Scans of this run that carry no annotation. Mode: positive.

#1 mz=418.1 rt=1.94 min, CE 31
274.0	100
291.9	70
401.1	68
256.1	65
144.1	53
386.2	39
237.1	31
357.1	26
169.1	19
382.1	18
400.4	17
186.1	12
232.1	12
238.1	12
205.2	10
387.2	9
227.9	9
373.1	8
176.1	7
383.1	6
214.2	5
160.0	5
375.0	5
399.2	4
385.3	4

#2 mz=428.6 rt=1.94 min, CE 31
347.7	100

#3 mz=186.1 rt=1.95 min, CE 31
169.0	100
167.1	73
168.2	41
110.2	40
170.0	33
123.1	22
157.0	15
151.1	14
139.2	13
140.2	10
143.1	8
149.2	7
154.1	6
158.1	6
126.1	5
120.0	5
111.2	4
109.3	4
125.5	4

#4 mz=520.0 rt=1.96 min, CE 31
196.1	100
358.0	27

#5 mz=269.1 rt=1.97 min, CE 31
252.0	100
223.1	26
206.1	14

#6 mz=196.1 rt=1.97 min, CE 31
168.1	100
121.1	92
164.0	44
181.1	12
133.2	9
89.2	9
169.2	8
177.1	6
140.1	5
196.1	5
178.2	4

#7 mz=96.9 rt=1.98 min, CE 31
79.2	100
69.2	75
55.2	25
88.1	8
66.9	6

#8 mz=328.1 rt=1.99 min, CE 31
310.2	100

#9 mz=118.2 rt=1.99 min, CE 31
72.1	100

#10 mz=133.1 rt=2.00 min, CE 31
86.1	100
115.0	32
101.1	16
73.1	10
87.1	8
114.2	4

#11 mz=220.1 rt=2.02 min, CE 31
202.1	100
90.1	40
184.1	27

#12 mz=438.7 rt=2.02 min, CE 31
223.1	100
152.0	46
420.0	44
421.1	40
406.4	30
374.1	28
196.1	24
428.9	23
362.9	23
421.9	22
367.2	21
429.8	20
224.3	19
379.0	15
401.0	15
346.7	15
394.4	13
423.4	13
363.8	13
373.3	12
431.1	11
377.8	11
376.1	11
259.1	10
309.1	10
395.3	10
276.2	9
240.2	8

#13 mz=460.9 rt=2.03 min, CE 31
242.1	100
443.1	4

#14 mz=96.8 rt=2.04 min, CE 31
79.1	100
69.2	95
55.2	30
97.1	22
67.2	21

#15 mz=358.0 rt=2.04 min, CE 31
196.1	100
340.1	13

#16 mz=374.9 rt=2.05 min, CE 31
358.0	100
340.1	72
357.1	22
299.0	9
300.1	4

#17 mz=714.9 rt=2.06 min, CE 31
358.1	100
357.4	12
552.0	12
519.8	9
595.2	8
695.6	7
568.2	5
612.5	4
552.8	4
697.3	4

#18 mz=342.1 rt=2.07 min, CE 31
180.1	100
324.2	19
325.1	9
323.1	8
121.1	5
295.3	5
300.1	4

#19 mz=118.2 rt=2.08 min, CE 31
72.1	100

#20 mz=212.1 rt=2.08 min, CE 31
193.9	100
150.2	7
169.1	6

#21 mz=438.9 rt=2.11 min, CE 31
223.1	100
152.1	33
224.2	10

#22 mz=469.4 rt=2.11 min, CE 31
185.1	100
157.2	74
451.7	20
454.0	13
256.2	12
450.2	12
186.1	8
448.3	6
337.8	6
280.4	5
158.2	5
454.7	5
419.2	4
391.3	4

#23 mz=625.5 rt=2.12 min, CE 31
564.0	100
503.6	54
572.0	20
540.3	17
607.4	16
608.1	11
419.1	11
504.4	7
613.5	7
559.2	7
532.1	6
275.2	6
579.6	5
604.6	5
256.2	5
391.2	5
601.4	5
610.1	5
185.1	4
563.1	4

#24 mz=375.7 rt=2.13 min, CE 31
185.0	100
157.2	94
235.0	56
336.4	38
207.2	36
280.2	20
358.2	19
364.7	18
334.8	17
252.8	17
156.1	15
256.0	15
332.0	12
335.7	12
330.9	11
271.5	10
136.2	9
158.2	9
236.1	8
340.1	7
186.3	7
242.1	7
304.5	7
357.1	7
361.5	6
303.0	5
208.1	5
362.1	5

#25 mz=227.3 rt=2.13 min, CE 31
209.1	100
100.1	6
210.1	5

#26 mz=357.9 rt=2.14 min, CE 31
269.1	100
196.1	79
340.1	37
339.1	24
298.1	18
315.2	17
326.3	15
311.1	15
312.1	13
240.2	13
341.2	13
348.1	13
244.4	13
335.2	10
299.3	10
314.2	10
243.2	9
270.0	9
297.2	9
295.1	8
313.2	8
245.1	8
316.2	8
268.2	7
209.2	7
331.2	7
271.2	6
337.9	6

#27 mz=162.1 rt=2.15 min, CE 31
144.1	100
145.1	94
162.1	82
143.1	77
117.1	75
130.1	67
133.0	57
131.9	57
116.1	35
115.1	33
119.1	26
105.2	24
135.1	22
100.2	20
129.3	20
102.2	19
134.1	18
106.0	16
118.1	13
121.1	13
91.2	12
120.0	11
101.2	9
60.1	6
85.1	6
88.1	5
87.1	5
96.1	5

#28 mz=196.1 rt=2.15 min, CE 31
154.1	100
163.9	80
137.1	44
179.1	7
70.1	6
178.1	5

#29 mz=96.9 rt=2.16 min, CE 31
79.1	100
69.2	80
55.1	39
97.0	17
67.3	9

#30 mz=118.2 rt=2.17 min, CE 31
72.1	100

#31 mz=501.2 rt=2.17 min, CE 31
372.1	100
371.3	12
426.2	12
355.1	10
483.2	9
441.1	6

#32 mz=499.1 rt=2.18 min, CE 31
370.1	100
440.1	69
353.2	25
352.1	19
424.2	13
365.1	12
224.0	8
481.2	6
321.2	5

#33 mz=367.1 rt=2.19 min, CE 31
349.1	100
331.2	12
229.1	12

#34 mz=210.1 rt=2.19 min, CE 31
192.1	100
193.1	41
191.2	29

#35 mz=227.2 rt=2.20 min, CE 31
209.2	100
100.1	6

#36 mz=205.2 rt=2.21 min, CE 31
188.2	100

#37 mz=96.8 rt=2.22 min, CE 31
69.3	100

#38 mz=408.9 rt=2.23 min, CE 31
205.1	100
188.1	30

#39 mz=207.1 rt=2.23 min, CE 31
189.0	100
190.1	15

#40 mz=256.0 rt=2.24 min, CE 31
239.1	100

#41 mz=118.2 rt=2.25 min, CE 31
72.1	100

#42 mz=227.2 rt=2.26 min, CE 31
209.1	100
100.1	6
210.2	5

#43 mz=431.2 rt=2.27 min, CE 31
419.2	100
414.3	19
203.0	15
349.8	15
335.9	13
413.3	12
344.8	10
358.8	6
157.1	5
402.0	5
317.3	5
405.2	4

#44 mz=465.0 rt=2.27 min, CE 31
444.2	100
452.8	27
189.0	11
395.5	8
446.2	7
453.5	6
409.4	5
447.1	5
161.1	4

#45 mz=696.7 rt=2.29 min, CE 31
687.6	100
545.0	92
640.1	61
631.0	57
602.6	36
678.6	34
674.6	33
622.1	33
536.0	22
317.2	16
446.3	14
665.5	13
646.1	12
575.3	12
679.7	11
572.3	11
669.8	10
612.9	9
428.3	9
545.9	8
593.4	8
632.0	8
671.5	8
527.9	7
673.8	7
426.1	7
603.5	6
557.3	6

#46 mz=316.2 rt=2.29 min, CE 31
102.1	100
123.1	23
184.1	7
128.1	4

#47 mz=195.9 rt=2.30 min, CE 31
163.9	100
178.1	6
177.1	5
154.1	5

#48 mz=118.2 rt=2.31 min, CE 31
72.1	100

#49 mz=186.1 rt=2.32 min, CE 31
167.1	100
169.0	88
110.1	64
168.2	54
170.0	35
157.1	23
123.2	21
139.1	15
151.1	13
142.9	13
140.1	12
126.1	10
149.2	10
111.2	9
158.2	8
153.0	7
120.0	6
154.1	6
141.0	6
138.2	5
125.0	5
129.1	5
104.0	4

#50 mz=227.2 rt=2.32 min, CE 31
209.2	100
100.1	6
210.2	4

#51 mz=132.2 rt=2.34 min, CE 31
86.1	100

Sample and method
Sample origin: Rattus norvegicus
MS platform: Thermo Q Exactive Orbitrap
Method: positive mode, reversed phase C18-PFP
Material: brain tissue
Sample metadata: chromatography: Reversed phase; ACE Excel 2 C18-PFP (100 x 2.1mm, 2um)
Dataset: Cocaine administration and withdrawal
